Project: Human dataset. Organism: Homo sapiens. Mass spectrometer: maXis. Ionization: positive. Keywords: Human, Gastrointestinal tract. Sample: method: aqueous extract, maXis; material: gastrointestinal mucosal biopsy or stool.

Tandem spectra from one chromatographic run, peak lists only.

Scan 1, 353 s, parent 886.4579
	302.0973 36.7
	258.1071 29.9
	248.1406 33.3
	240.1369 31.8
	237.1324 37.8
	227.1728 31.6
	227.1027 30.1
	217.0830 31.8
	209.1369 27.8
	202.0835 36.7
	173.1292 27.3
	171.1115 31.6
	136.0786 43.8
	130.0639 45.7
	129.1025 100.0
	127.0838 28.4
	120.0819 79.7
	110.0702 48.1

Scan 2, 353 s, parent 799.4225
	316.1311 27.1
	314.1693 37.1
	298.1671 30.2
	298.1221 31.8
	243.1310 36.1
	240.1330 42.3
	229.1167 34.1
	227.1051 28.0
	226.1164 32.7
	215.1391 50.2
	213.0817 30.0
	212.1005 27.5
	201.1175 32.7
	159.0916 38.0
	155.0834 34.1
	136.0750 52.5
	129.1013 100.0
	120.0795 98.6

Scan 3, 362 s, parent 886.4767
	750.3613 18.0
	578.3217 21.9
	326.2491 60.9
	284.1307 25.7
	256.1454 18.6
	227.1799 100.0
	226.1557 23.0
	213.1597 26.7
	213.0935 20.0
	201.1273 19.1
	199.1835 73.9
	199.1474 23.8
	185.1689 19.6
	171.1517 20.4
	159.0950 25.0
	136.0784 33.9
	129.1050 30.1
	120.0833 43.5

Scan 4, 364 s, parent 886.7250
	471.3352 27.8
	425.3166 27.3
	383.1961 20.2
	326.2469 62.8
	256.1503 19.8
	229.1207 18.7
	228.1803 17.8
	227.1796 100.0
	226.1585 52.1
	226.1228 19.8
	213.0904 18.0
	199.1846 64.2
	199.1459 27.3
	171.1513 28.0
	159.0942 22.7
	136.0774 58.1
	129.1043 38.1
	120.0824 49.9

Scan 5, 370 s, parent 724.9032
	247.0929 25.3
	235.1098 27.2
	225.0799 26.0
	217.0968 36.1
	207.1142 22.6
	195.0845 30.5
	177.1056 53.0
	173.0741 34.9
	159.0938 22.3
	151.0603 38.6
	146.0885 36.1
	144.0718 33.1
	133.0807 85.0
	129.0977 33.4
	124.0749 42.0
	120.0759 33.6
	103.0357 100.0
	102.0635 50.3

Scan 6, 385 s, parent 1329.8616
	913.1660 24.1
	685.1185 22.8
	684.6192 32.2
	656.8494 26.8
	656.5983 19.9
	369.2191 22.2
	284.1273 100.0
	249.1626 20.7
	242.1538 22.9
	226.1587 19.3
	219.1159 22.7
	216.0985 19.8
	189.1265 41.2
	143.1190 22.5
	136.0772 67.8
	129.1040 78.3
	120.0823 81.2
	110.0721 39.0

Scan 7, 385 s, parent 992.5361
	603.3842 13.6
	574.3283 11.8
	341.1480 10.8
	276.1409 10.3
	259.0966 10.3
	244.1303 10.0
	234.1122 16.7
	231.1116 10.6
	230.1545 19.0
	207.1165 10.6
	185.0969 10.2
	155.0829 9.9
	136.0779 12.4
	129.1040 100.0
	121.0847 15.6
	120.0815 41.8
	110.0716 15.1
	101.0725 11.5

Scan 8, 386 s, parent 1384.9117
	974.2032 29.2
	913.1562 23.5
	912.8268 31.1
	731.3991 23.4
	730.9000 24.9
	685.1265 27.5
	684.8752 29.8
	369.2194 27.0
	284.1270 100.0
	189.1250 61.2
	185.0942 23.3
	183.1516 24.8
	143.1190 27.4
	136.0775 91.7
	132.1038 24.4
	129.1042 54.7
	120.0818 98.3
	110.0719 48.8

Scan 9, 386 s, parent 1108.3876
	684.8674 22.4
	656.8493 16.4
	656.5991 19.9
	656.3435 18.8
	632.0709 15.9
	284.1273 33.1
	231.1004 15.3
	226.1218 19.3
	219.1150 24.3
	191.1198 14.6
	189.1260 21.4
	185.1669 16.4
	157.1358 16.5
	136.0769 58.7
	129.1041 100.0
	120.0817 95.1
	110.0726 16.9
	102.0568 17.5

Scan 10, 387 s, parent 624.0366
	622.0344 100.0
	540.0091 12.9
	477.9918 5.2

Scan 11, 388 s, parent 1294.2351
	913.1387 19.7
	731.1439 28.7
	730.6517 19.4
	677.8598 20.3
	397.2033 33.6
	369.2163 24.9
	284.1992 18.9
	284.1266 48.0
	249.1568 23.6
	211.1473 18.9
	203.1050 26.8
	201.1242 27.3
	200.1054 25.0
	189.1194 22.0
	136.0776 54.5
	132.1040 23.0
	129.1037 43.6
	120.0818 100.0

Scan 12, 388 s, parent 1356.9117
	731.1428 18.1
	730.8854 25.1
	685.1096 16.2
	656.3411 14.0
	397.2073 16.2
	284.1240 57.4
	249.1584 14.9
	226.1541 15.1
	226.1163 14.1
	189.1217 20.7
	185.0907 13.7
	183.1477 18.2
	143.1160 19.8
	136.0749 56.1
	132.1018 13.9
	129.1015 51.9
	120.0802 100.0
	110.0702 23.5

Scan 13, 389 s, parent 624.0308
	622.0273 100.0
	540.0040 13.8
	477.9868 5.0

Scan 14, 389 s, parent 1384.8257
	974.8474 28.0
	912.8049 35.7
	730.8892 38.1
	713.1335 26.9
	685.3545 29.6
	685.1085 44.1
	684.8602 32.0
	684.6098 29.5
	656.5870 27.9
	397.2084 29.3
	369.2088 33.8
	284.1218 94.2
	201.1194 35.5
	191.1153 25.8
	189.1214 67.6
	136.0740 75.2
	129.1014 73.7
	120.0797 100.0

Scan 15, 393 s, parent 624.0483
	622.0439 100.0
	540.0180 12.7
	477.9995 5.2

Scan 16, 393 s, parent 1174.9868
	1047.6212 21.9
	889.5520 17.1
	716.9606 17.1
	716.4535 17.1
	685.3805 16.2
	685.1331 16.0
	397.2148 16.7
	284.1309 41.2
	226.1232 18.3
	203.1079 20.2
	183.1539 18.0
	173.1308 21.6
	136.0784 49.2
	132.1033 16.8
	129.1045 77.1
	120.0834 100.0
	110.0746 16.0
	102.0571 15.6

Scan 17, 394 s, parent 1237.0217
	913.1674 23.4
	730.9077 30.6
	684.8857 25.1
	656.8566 24.1
	656.6080 22.4
	631.8383 27.9
	284.1288 55.1
	231.1152 22.1
	226.1600 22.8
	226.1233 26.9
	201.1275 23.2
	189.1274 34.8
	185.1313 21.9
	136.0790 75.5
	132.1046 25.8
	129.1051 70.9
	120.0839 100.0
	110.0742 27.1

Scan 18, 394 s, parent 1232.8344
	684.8792 18.4
	656.8563 18.4
	656.6047 19.5
	284.1300 84.6
	226.1561 18.0
	219.1176 22.2
	216.1041 18.6
	201.1287 23.6
	191.1214 18.9
	189.1280 32.7
	157.1369 23.0
	143.1214 31.0
	136.0790 61.9
	132.1056 23.3
	129.1051 100.0
	120.0831 72.2
	110.0741 32.6
	102.0565 20.0

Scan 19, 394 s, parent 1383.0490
	913.1619 36.6
	817.7056 30.3
	713.4042 34.4
	685.3772 30.9
	656.8572 36.6
	397.2184 57.7
	347.1761 43.7
	284.1297 93.6
	201.1298 32.1
	189.1264 47.9
	167.0845 31.7
	143.1208 40.8
	136.0779 90.1
	132.1074 32.3
	129.1046 81.5
	121.0869 32.3
	120.0829 100.0
	110.0717 47.3

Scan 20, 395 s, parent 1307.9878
	974.5585 18.8
	912.8362 24.0
	685.1390 16.7
	369.2236 19.3
	284.1304 78.9
	266.1681 20.1
	231.1060 20.0
	226.1590 19.3
	226.1254 20.7
	201.1283 24.4
	189.1299 26.5
	171.1156 16.6
	136.0789 61.9
	132.1062 19.4
	129.1066 61.6
	120.0839 100.0
	110.0742 21.8
	103.0562 17.2

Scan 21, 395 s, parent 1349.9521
	913.1798 23.2
	874.8110 23.4
	730.9085 36.3
	684.8803 31.2
	656.3600 26.5
	302.2124 23.5
	284.1339 64.3
	266.1706 31.4
	219.1181 26.0
	201.1293 26.9
	200.1068 23.7
	189.1278 46.9
	143.1228 41.4
	136.0795 76.8
	132.1054 32.4
	129.1061 86.0
	120.0838 100.0
	110.0738 30.0

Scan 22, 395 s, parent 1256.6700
	912.8408 19.4
	685.3870 25.7
	685.1296 25.7
	656.8550 30.9
	656.6130 25.4
	284.1308 63.4
	226.1259 24.2
	203.1077 23.8
	201.1295 28.4
	189.1293 39.9
	183.1186 22.9
	173.1338 22.9
	143.1205 26.5
	141.1050 22.9
	136.0796 67.2
	129.1060 79.9
	120.0835 100.0
	110.0738 35.2

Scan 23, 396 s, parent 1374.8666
	875.1531 33.1
	817.7048 22.4
	804.4353 23.9
	731.1608 23.9
	713.3985 24.0
	684.6353 25.0
	369.2197 22.4
	284.1339 67.2
	258.1120 22.6
	226.1259 22.2
	219.1178 27.0
	189.1280 39.4
	143.1230 42.3
	141.1042 24.3
	136.0790 74.7
	129.1055 100.0
	120.0841 76.1
	110.0751 34.0

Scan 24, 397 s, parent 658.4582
	654.3744 14.7
	298.1506 23.7
	270.1516 16.8
	235.1237 15.1
	216.1039 18.4
	213.1652 15.2
	209.1102 34.4
	185.1714 25.0
	181.1117 17.4
	173.1338 15.6
	169.1021 26.4
	159.0943 15.4
	141.1061 23.8
	136.0798 28.9
	129.1062 76.3
	120.0845 83.7
	110.0745 100.0
	103.0561 15.8

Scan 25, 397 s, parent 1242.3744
	655.3616 31.3
	397.2221 20.0
	302.2178 19.2
	285.1338 25.5
	284.1335 47.1
	266.1708 19.0
	226.1265 28.0
	201.1297 19.8
	189.1293 40.2
	183.1567 25.2
	173.1336 19.5
	171.1184 20.6
	169.0859 20.9
	141.1056 20.3
	136.0799 77.3
	129.1067 67.3
	120.0841 100.0
	110.0734 37.7

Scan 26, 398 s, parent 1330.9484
	685.1379 20.3
	631.8458 19.5
	369.2244 20.1
	324.1395 22.9
	284.1331 68.4
	249.1682 28.6
	242.1550 20.9
	211.1506 18.8
	203.1046 18.6
	201.1261 24.9
	189.1286 41.9
	143.1223 26.3
	141.1047 18.8
	136.0796 68.5
	132.1058 19.7
	129.1061 65.9
	120.0845 100.0
	110.0742 35.4

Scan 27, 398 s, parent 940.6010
	889.5655 25.7
	889.0579 23.8
	840.4229 22.3
	824.0421 41.0
	823.5356 25.8
	716.9708 39.8
	716.4692 30.4
	630.4458 27.6
	299.1443 21.6
	259.1133 40.7
	243.1438 31.8
	216.1047 40.9
	215.1480 23.0
	201.1292 29.2
	187.1496 31.2
	159.0856 21.4
	129.1069 79.2
	120.0851 100.0

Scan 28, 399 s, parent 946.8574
	767.4638 15.3
	654.3825 15.6
	298.1504 20.1
	284.1333 14.2
	283.1503 14.5
	272.1669 12.3
	213.1676 34.0
	212.1098 22.1
	209.1093 19.3
	201.1299 12.9
	185.1717 50.6
	185.0972 17.1
	181.1148 13.0
	169.1022 13.5
	141.1069 13.4
	129.1073 48.0
	120.0849 30.8
	110.0752 100.0

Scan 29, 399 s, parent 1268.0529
	913.1716 26.0
	730.9137 24.4
	685.1333 30.1
	632.0981 25.3
	285.1386 22.0
	284.1351 43.0
	226.1642 25.4
	226.1266 28.4
	219.1215 24.8
	201.1310 22.4
	200.1097 22.8
	189.1311 58.4
	169.1033 24.5
	136.0811 93.7
	132.1069 27.3
	129.1064 100.0
	120.0848 95.8
	110.0749 36.6

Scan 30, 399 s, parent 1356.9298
	913.1857 30.4
	731.1641 31.9
	684.8918 23.4
	684.6328 25.1
	656.6215 25.6
	405.2258 26.6
	284.1338 71.9
	240.1066 30.1
	231.1049 27.3
	219.1190 26.9
	191.1258 23.3
	190.1315 24.6
	189.1302 27.9
	183.1582 22.1
	136.0802 85.8
	129.1063 65.8
	120.0849 100.0
	101.0741 22.3

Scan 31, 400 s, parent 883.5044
	716.9808 26.9
	716.4683 36.7
	356.1565 30.5
	277.1294 22.4
	237.1434 37.9
	227.1136 22.2
	213.0955 27.2
	207.1205 24.1
	201.1301 26.5
	197.1343 24.1
	187.1508 25.6
	187.0794 24.5
	185.1712 22.6
	173.1352 28.9
	136.0805 41.6
	129.1069 96.9
	120.0852 100.0
	110.0757 56.0

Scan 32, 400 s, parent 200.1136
	200.1136 31.8
	198.0977 13.2
	181.0691 10.5
	177.9616 10.1
	176.9950 11.3
	156.9884 11.2
	155.9888 11.3
	154.0682 23.4
	153.0779 11.0
	146.9791 11.9
	124.0958 11.3
	110.0601 18.0
	109.0567 100.0
	108.0492 40.6
	107.0758 27.0
	106.0682 32.6
	105.0582 11.0
	89.9460 12.5

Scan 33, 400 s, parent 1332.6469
	912.8658 32.7
	684.8887 33.6
	684.6379 28.6
	656.6178 25.2
	397.2221 31.3
	284.1344 90.1
	231.1049 25.6
	201.1302 31.7
	191.1243 28.5
	189.1319 38.7
	183.1557 25.3
	143.1253 47.8
	136.0814 81.8
	132.1063 26.9
	129.1072 64.1
	120.0849 100.0
	110.0756 35.0
	103.0583 25.6

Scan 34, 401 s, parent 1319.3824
	913.1788 37.2
	685.1425 27.6
	656.8693 30.0
	656.6182 26.9
	656.3605 27.6
	632.0917 31.5
	405.2307 30.9
	284.1371 96.3
	240.1097 33.0
	226.1631 27.1
	226.1282 27.5
	211.1534 33.9
	201.1327 31.5
	189.1304 27.6
	136.0808 82.6
	129.1074 91.1
	120.0855 100.0
	110.0760 75.1

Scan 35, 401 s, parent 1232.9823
	912.8534 20.0
	731.1755 18.6
	685.3952 19.3
	684.8911 27.3
	369.2276 17.9
	284.1343 46.3
	266.1707 19.9
	200.1486 23.2
	191.1252 19.6
	189.1306 29.5
	183.1547 22.0
	143.1247 20.0
	136.0812 72.2
	129.1073 65.8
	120.0854 100.0
	110.0748 32.3
	103.0576 17.4
	102.0604 19.6

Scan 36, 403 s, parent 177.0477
	150.0204 14.3
	149.0171 100.0
	122.0299 5.0
	121.0237 31.6

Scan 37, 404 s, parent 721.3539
	350.2054 21.2
	284.1149 27.7
	240.1247 15.4
	237.1243 49.8
	226.1443 19.2
	220.0990 18.1
	213.0786 31.8
	209.0940 31.1
	186.1155 18.3
	185.0840 21.8
	171.1066 18.5
	166.0538 30.3
	159.0851 42.5
	156.0703 23.3
	136.0704 80.9
	129.0972 72.3
	120.0760 73.3
	110.0669 100.0

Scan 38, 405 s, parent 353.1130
	269.0293 8.4
	243.0479 8.9
	229.0344 8.1
	223.0433 17.4
	214.0482 7.6
	207.0344 7.0
	204.0164 55.4
	195.0116 100.0
	186.0048 45.2
	181.0172 9.1
	177.0533 6.7
	177.0014 7.1
	167.9945 13.2
	149.0219 37.0
	139.0138 18.6
	132.1021 10.1
	130.0090 16.8
	102.9931 6.2

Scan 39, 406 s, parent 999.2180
	350.2157 31.2
	284.1211 25.7
	237.1319 75.7
	220.1046 22.6
	213.1577 28.0
	213.0858 24.9
	209.1396 23.5
	201.1229 26.3
	186.1237 22.1
	185.1614 38.8
	169.0961 27.9
	166.0587 22.9
	159.0900 33.9
	156.0758 23.4
	136.0740 44.5
	129.1010 100.0
	120.0795 39.9
	110.0709 97.8

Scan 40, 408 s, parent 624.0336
	622.0303 100.0
	540.0056 11.1
	477.9883 5.0

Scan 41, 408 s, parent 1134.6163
	811.4598 20.8
	656.3406 21.1
	451.2597 36.6
	350.2179 27.3
	284.1243 31.3
	237.1357 55.4
	230.1108 22.9
	201.1250 28.4
	191.1179 21.6
	185.0891 22.6
	183.1471 26.0
	166.0591 24.9
	156.0743 20.2
	138.0533 29.0
	136.0750 57.3
	129.1022 100.0
	120.0802 37.1
	110.0712 63.7

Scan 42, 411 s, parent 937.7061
	451.2521 17.8
	350.2096 33.6
	284.1163 28.6
	240.1287 17.6
	237.1271 40.4
	228.1262 19.8
	226.1493 18.3
	223.1503 21.9
	213.0788 22.7
	209.0967 20.0
	186.1204 23.6
	185.0876 17.9
	166.0551 32.7
	159.0855 30.3
	136.0713 74.1
	129.0987 100.0
	120.0770 71.7
	110.0682 72.8

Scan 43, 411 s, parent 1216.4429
	656.8293 24.5
	656.5831 28.3
	649.5745 25.6
	581.2611 25.0
	369.2017 19.2
	284.1165 65.2
	245.0709 22.4
	226.1120 22.0
	219.1050 24.3
	211.1384 21.5
	201.1187 21.3
	189.1157 47.0
	183.1420 30.0
	143.1134 24.5
	136.0703 59.9
	129.0985 65.0
	120.0775 100.0
	110.0685 31.6

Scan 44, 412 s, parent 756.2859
	350.2080 21.0
	284.1174 31.8
	240.1278 31.1
	237.1267 32.2
	235.1102 19.7
	220.1016 22.3
	213.0800 38.6
	209.0969 24.0
	186.1171 19.0
	185.1593 23.6
	185.0859 25.3
	171.1099 18.4
	159.0860 43.4
	156.0737 24.8
	136.0723 98.3
	129.0986 100.0
	120.0773 66.3
	110.0683 81.9

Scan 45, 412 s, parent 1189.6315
	842.0693 21.7
	684.5953 33.1
	656.5728 36.2
	649.3180 23.8
	284.1166 79.1
	266.1534 24.3
	231.0941 31.4
	219.1052 29.7
	217.0803 23.7
	200.0977 21.4
	191.1090 23.1
	189.1174 34.0
	136.0713 71.5
	129.1002 89.8
	120.0774 100.0
	110.0680 90.0
	104.0521 22.6
	103.0521 24.7

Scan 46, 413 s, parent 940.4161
	716.4219 23.9
	284.1175 26.4
	258.1398 24.1
	240.1271 26.3
	237.1290 39.3
	216.0914 24.5
	213.0821 34.8
	201.1166 26.0
	199.0672 26.0
	186.1179 25.3
	185.1579 30.3
	185.0896 34.7
	159.0880 29.2
	143.0799 23.7
	136.0720 70.6
	129.0993 74.5
	120.0777 100.0
	110.0676 71.5

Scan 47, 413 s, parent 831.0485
	716.9269 18.3
	283.1331 19.2
	244.0852 22.9
	242.1448 20.7
	235.1031 20.3
	227.1000 18.4
	216.0930 21.2
	215.1305 20.3
	201.1187 34.4
	187.1377 18.7
	173.1224 24.7
	159.0855 35.8
	137.0750 23.7
	136.0717 56.1
	130.0605 28.0
	129.0979 100.0
	120.0771 78.9
	110.0677 54.9

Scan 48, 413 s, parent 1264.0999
	912.4583 23.9
	875.0861 26.8
	685.0907 17.1
	684.8351 22.3
	684.5981 20.5
	656.8314 22.3
	656.3235 16.6
	284.1187 31.9
	240.0904 18.2
	231.0944 26.4
	201.1146 17.9
	189.1170 25.4
	169.0933 18.2
	137.0756 16.2
	136.0724 55.3
	129.0977 100.0
	120.0776 82.6
	115.0847 17.9

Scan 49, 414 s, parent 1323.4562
	912.7866 28.7
	731.1164 28.9
	713.6124 27.7
	685.0958 42.4
	684.8403 34.8
	684.6042 35.1
	656.5795 66.4
	650.0679 30.6
	284.1160 82.9
	266.1585 29.6
	226.1510 32.1
	201.1195 31.9
	189.1197 66.9
	136.0728 66.1
	132.0974 31.4
	129.0988 100.0
	120.0774 87.4
	110.0708 76.7

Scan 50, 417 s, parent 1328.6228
	912.4877 39.2
	875.1326 36.8
	874.7979 35.1
	731.1450 36.8
	684.8740 41.9
	684.6249 38.9
	656.3594 47.4
	459.2310 33.3
	284.1277 74.1
	226.1549 37.7
	216.0974 34.1
	191.1173 38.3
	189.1234 77.1
	185.1666 32.4
	173.1298 33.2
	136.0780 77.1
	129.1036 100.0
	120.0819 60.6

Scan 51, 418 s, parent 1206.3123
	374.1651 27.6
	357.1750 36.1
	357.1378 32.6
	284.1225 30.3
	274.0915 39.3
	246.1070 57.6
	244.0903 100.0
	231.0935 22.9
	229.0813 29.7
	226.1506 26.4
	213.0848 31.3
	204.0854 27.1
	167.0311 26.3
	136.0727 36.7
	133.0586 31.4
	129.1010 82.9
	120.0790 85.3
	102.0521 27.7

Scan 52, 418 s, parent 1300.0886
	974.5142 30.2
	875.7823 27.8
	767.3995 29.5
	730.8934 29.2
	581.2835 31.6
	470.2232 32.1
	369.2054 40.6
	357.1761 28.0
	357.1406 36.8
	284.1214 53.3
	244.0889 90.5
	223.1038 28.0
	185.0942 36.5
	159.0918 35.5
	157.1325 27.7
	136.0755 55.9
	129.1010 93.7
	120.0801 100.0

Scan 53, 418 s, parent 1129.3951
	656.3390 37.4
	397.2019 41.3
	357.1705 26.4
	357.1343 72.9
	302.0941 30.8
	282.1422 29.7
	250.1153 27.9
	244.0918 60.2
	227.0982 32.1
	226.0816 27.9
	219.1138 29.9
	203.0989 31.0
	197.1302 31.5
	187.0703 27.1
	136.0744 100.0
	129.1014 72.4
	120.0783 70.0
	103.0532 28.1

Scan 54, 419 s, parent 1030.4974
	525.2376 16.5
	344.1503 18.6
	313.1527 17.8
	284.1234 17.9
	240.1343 38.0
	235.1030 21.8
	226.1210 17.9
	199.1049 20.3
	186.0734 17.7
	166.0596 16.1
	159.0885 31.0
	155.0804 16.9
	136.0750 25.5
	129.1010 100.0
	129.0638 17.4
	121.0827 18.6
	120.0794 38.5
	104.0510 22.0

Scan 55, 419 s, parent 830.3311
	284.1201 15.9
	240.1322 16.2
	213.0849 19.6
	209.0961 14.8
	201.1217 20.1
	197.1249 18.3
	169.1308 20.7
	159.0897 79.4
	158.0921 14.7
	157.1319 16.8
	155.0800 15.5
	136.0752 42.8
	132.0797 16.1
	130.0638 15.0
	129.1009 100.0
	120.0794 84.6
	110.0699 23.7
	102.0542 14.6

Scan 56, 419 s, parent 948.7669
	673.3511 12.5
	383.1950 12.5
	275.1682 17.9
	242.1510 12.8
	226.1181 12.5
	213.1581 13.2
	213.0836 26.5
	203.0830 17.3
	201.1193 17.6
	185.1621 13.2
	171.1122 22.8
	169.1302 16.9
	159.0898 57.0
	136.0732 46.3
	130.0637 12.9
	129.1005 100.0
	120.0793 55.5
	110.0699 17.4

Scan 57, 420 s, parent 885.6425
	809.4185 19.1
	273.1176 18.7
	240.1314 18.2
	227.0973 19.8
	213.0856 27.8
	201.1214 21.2
	197.1254 24.8
	187.0706 23.0
	185.1262 22.5
	185.0906 22.7
	171.1105 20.3
	159.0894 76.8
	157.1310 23.3
	141.1011 18.6
	136.0742 62.4
	129.1007 100.0
	120.0790 96.3
	110.0697 33.1

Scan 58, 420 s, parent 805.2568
	240.1330 16.9
	228.1312 17.3
	213.0848 25.5
	209.0969 13.9
	200.1371 14.9
	185.0896 15.4
	169.1319 15.8
	159.0893 100.0
	155.1156 13.0
	155.0795 12.9
	141.0630 13.6
	136.0740 44.2
	132.0795 16.3
	130.0631 23.3
	129.1008 84.1
	120.0793 71.3
	110.0699 21.1
	103.0527 14.5

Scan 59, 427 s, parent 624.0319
	622.0297 100.0
	558.0144 4.3
	540.0052 12.0
	477.9885 5.9

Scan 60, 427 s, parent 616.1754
	616.1750 100.0
	614.1805 9.3
	559.1718 2.0
	558.1644 9.5
	557.1628 35.9
	555.1650 3.3
	544.1568 4.1
	540.0013 3.4
	499.1604 2.0
	498.1530 2.4
	491.7534 2.3
	485.1616 2.2
	324.9825 2.1
	301.6761 2.0
	227.0956 2.4
	214.1648 2.0
	207.0085 2.0
	129.1075 2.0

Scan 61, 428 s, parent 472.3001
	472.3025 100.0
	436.5015 6.9
	416.3244 6.0
	397.2709 19.4
	390.7796 7.0
	350.9745 6.2
	288.9493 6.8
	255.0614 6.7
	253.0653 8.7
	233.0138 6.1
	204.0846 6.9
	198.9744 7.1
	193.1546 6.2
	152.0525 11.7
	142.0080 6.9
	130.0527 7.6
	113.9950 6.6
	98.0207 6.2

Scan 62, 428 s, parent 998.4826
	311.1355 22.4
	270.1437 23.3
	262.1222 24.4
	258.1572 29.1
	212.1049 25.6
	209.0988 25.9
	197.1265 24.0
	187.0736 22.6
	186.0888 27.1
	185.0928 30.4
	169.1344 27.4
	159.0904 86.9
	143.1189 22.1
	136.0749 62.4
	129.1013 100.0
	129.0680 25.3
	120.0808 84.5
	110.0711 45.2

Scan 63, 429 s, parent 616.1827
	616.1837 100.0
	614.1885 7.3
	559.1746 3.7
	558.1721 15.4
	557.1691 38.5
	556.1747 1.6
	555.1737 3.5
	498.1559 4.6

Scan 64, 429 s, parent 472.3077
	472.3069 100.0
	397.2743 14.3
	394.9645 12.2
	383.3539 11.4
	357.0900 11.0
	347.8501 11.0
	339.2327 11.8
	325.0715 11.8
	318.0043 14.0
	304.3648 11.4
	235.0052 12.6
	223.0634 12.4
	172.8282 16.7
	158.0889 14.0
	149.0301 12.6
	146.1156 11.0
	121.0157 14.1
	105.0734 11.8

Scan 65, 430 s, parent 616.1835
	616.1836 100.0
	614.1869 6.7
	559.1742 3.9
	558.1719 15.0
	557.1699 42.4
	555.1738 2.8
	498.1552 3.3

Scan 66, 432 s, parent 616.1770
	616.1769 100.0
	614.1807 5.9
	559.1688 2.8
	558.1661 13.8
	557.1631 40.3
	555.1669 2.8
	498.1498 3.8

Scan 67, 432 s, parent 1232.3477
	1232.3506 34.1
	1230.3450 7.7
	618.1819 8.1
	617.1760 26.1
	616.1724 65.6
	615.1684 100.0
	614.1854 7.5
	613.1664 11.0
	597.1591 6.5
	572.1815 11.3
	571.1782 29.0
	284.1241 12.1
	203.0976 8.3
	183.1488 7.1
	173.1253 7.2
	136.0775 16.4
	129.1019 16.0
	120.0796 17.1

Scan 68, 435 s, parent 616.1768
	616.1779 100.0
	614.1810 5.7
	559.1685 2.8
	558.1668 14.1
	557.1642 44.1
	555.1678 3.1
	498.1505 3.0

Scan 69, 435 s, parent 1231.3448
	1231.3455 40.0
	1229.3457 4.2
	617.1763 16.4
	616.1728 50.7
	615.1678 100.0
	614.1790 4.1
	613.1710 4.9
	597.1537 4.9
	572.1806 10.7
	571.1766 21.7
	498.1509 4.7
	120.0798 5.0

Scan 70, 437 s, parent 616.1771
	616.1775 100.0
	614.1791 5.6
	559.1683 3.1
	558.1660 16.5
	557.1638 44.8
	555.1663 2.6
	498.1491 3.6

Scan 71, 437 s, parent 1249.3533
	1234.3467 6.8
	1233.3478 13.7
	1232.3422 32.9
	1231.3418 51.2
	1229.3514 8.0
	684.8602 8.4
	618.1793 15.5
	617.1771 42.7
	616.1721 100.0
	615.1657 70.8
	614.1746 8.2
	572.1810 8.2
	571.1787 13.9
	498.1502 11.7
	284.1226 8.5
	136.0744 7.3
	129.1012 9.8
	120.0794 9.9

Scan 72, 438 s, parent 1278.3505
	1233.3473 20.8
	1232.3474 38.5
	1231.3413 42.0
	1230.3519 5.6
	1229.3450 6.0
	618.1817 6.8
	617.1747 21.0
	616.1724 64.5
	615.1667 100.0
	614.1759 7.5
	613.1692 7.5
	598.1599 5.1
	572.1789 9.8
	571.1769 17.4
	315.1287 5.5
	204.1345 4.9
	136.0772 4.7
	129.1012 7.6

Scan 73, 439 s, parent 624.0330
	622.0295 100.0
	540.0052 11.3
	477.9882 5.3

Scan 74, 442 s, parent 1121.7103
	1091.6072 34.2
	1020.5666 53.3
	907.4867 71.3
	794.4024 89.3
	741.3256 33.8
	525.2647 36.6
	454.2283 54.1
	388.2545 33.7
	326.1716 99.9
	315.1275 65.9
	314.1165 62.0
	313.1856 34.2
	244.0931 59.8
	204.1337 71.7
	183.1491 59.4
	136.0750 85.7
	129.1017 54.4
	120.0809 100.0
